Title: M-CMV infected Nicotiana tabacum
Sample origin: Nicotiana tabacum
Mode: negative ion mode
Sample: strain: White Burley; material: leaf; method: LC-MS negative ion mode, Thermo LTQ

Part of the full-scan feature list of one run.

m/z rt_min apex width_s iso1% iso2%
350.8 6.06 2.3e3 3 - -
906.3 6.06 1.2e3 3 - -
688.9 6.06 1.0e3 3 - -
341.5 6.06 9.7e2 7 - -
921.6 6.06 8.4e2 3 - -
220.3 6.06 7.6e2 6 - -
389.2 6.07 3.1e3 24 - -
955.6 6.07 2.0e3 2 - -
567.8 6.07 1.7e3 4 - -
298.4 6.07 1.5e3 5 - -
425.5 6.07 1.4e3 6 - -
271.3 6.07 1.1e3 7 - -
813.8 6.07 9.6e2 5 - -
421.6 6.07 9.2e2 5 - -
862.6 6.07 8.9e2 5 - -
164.1 6.08 5.6e3 32 - -
901.6 6.08 4.0e3 5 - -
823.6 6.08 1.9e3 11 - -
822.6 6.08 1.8e3 4 - -
825.9 6.08 1.7e3 4 - -
370.9 6.08 1.4e3 5 - -
294.4 6.08 9.3e2 10 - -
916.1 6.09 2.7e3 5 - -
415.5 6.09 2.3e3 2 - -
781.2 6.09 2.2e3 4 - -
929.9 6.09 1.9e3 8 - -
923.0 6.09 1.5e3 4 - -
438.6 6.09 1.2e3 3 - -
728.1 6.09 9.7e2 7 - -
577.9 6.09 9.6e2 3 - -
235.2 6.09 9.5e2 7 - -
565.5 6.09 9.5e2 12 - -
434.5 6.09 8.2e2 3 - -
682.9 6.09 2.7e3 20 60 -
744.7 6.09 2.7e3 3 - -
729.9 6.09 2.2e3 4 - -
595.5 6.09 2.2e3 15 - -
372.5 6.09 2.2e3 2 - -
679.5 6.09 1.7e3 4 - -
462.6 6.09 1.6e3 5 - -
369.3 6.09 1.5e3 2 - -
361.5 6.09 1.5e3 14 - -
634.6 6.09 1.4e3 4 - -
755.7 6.09 1.4e3 2 - -
914.8 6.09 1.2e3 2 - -
201.2 6.09 1.2e3 4 - -
728.8 6.09 7.7e2 8 - -
776.6 6.10 5.1e3 3 - -
199.2 6.10 3.9e3 28 - -
822.1 6.10 3.7e3 3 - -
883.9 6.10 3.5e3 4 - -
647.9 6.10 3.2e3 4 - -
738.7 6.10 2.4e3 5 - -
903.1 6.10 2.3e3 8 - -
811.8 6.10 2.1e3 10 - -
702.8 6.10 2.0e3 8 - -
505.6 6.10 2.0e3 9 - -
226.3 6.10 2.0e3 15 - -
814.9 6.10 1.8e3 6 - -
889.9 6.10 1.4e3 7 - -
675.7 6.10 1.3e3 6 - -
986.7 6.10 1.1e3 5 - -
974.7 6.10 8.8e2 5 - -
680.8 6.11 5.3e3 12 62 -
623.6 6.11 4.0e3 2 39 -
352.4 6.11 3.6e3 6 - -
860.7 6.11 3.3e3 3 - -
400.3 6.11 3.0e3 9 - -
650.8 6.11 2.9e3 5 - -
781.7 6.11 1.7e3 11 - -
690.7 6.11 1.5e3 6 - -
315.1 6.11 1.2e3 4 - -
919.7 6.11 9.1e2 7 - -
621.6 6.11 8.6e2 3 - -
326.4 6.11 8.5e2 6 - -
844.9 6.12 4.9e3 4 - -
851.6 6.12 2.0e3 9 - -
610.7 6.12 1.4e3 17 - -
625.7 6.12 1.3e3 3 - -
688.6 6.12 8.9e2 4 - -
367.4 6.12 4.5e3 3 - -
368.5 6.12 2.3e3 2 - -
676.5 6.12 2.1e3 5 - -
705.8 6.12 2.0e3 10 59 -
709.9 6.12 1.9e3 3 - -
588.7 6.12 1.8e3 2 - -
810.6 6.12 1.8e3 5 - -
799.9 6.12 1.5e3 7 - -
409.5 6.13 5.8e3 4 - -
700.7 6.13 4.0e3 5 - -
410.5 6.13 3.3e3 3 - -
633.1 6.13 2.8e3 12 - -
652.0 6.13 2.5e3 10 - -
887.8 6.13 2.4e3 5 - -
708.7 6.13 2.3e3 11 - -
841.4 6.13 2.0e3 5 - -
596.5 6.13 1.6e3 5 - -
678.7 6.13 1.5e3 14 - -
917.2 6.13 1.4e3 7 - -
631.7 6.13 1.3e3 5 - -
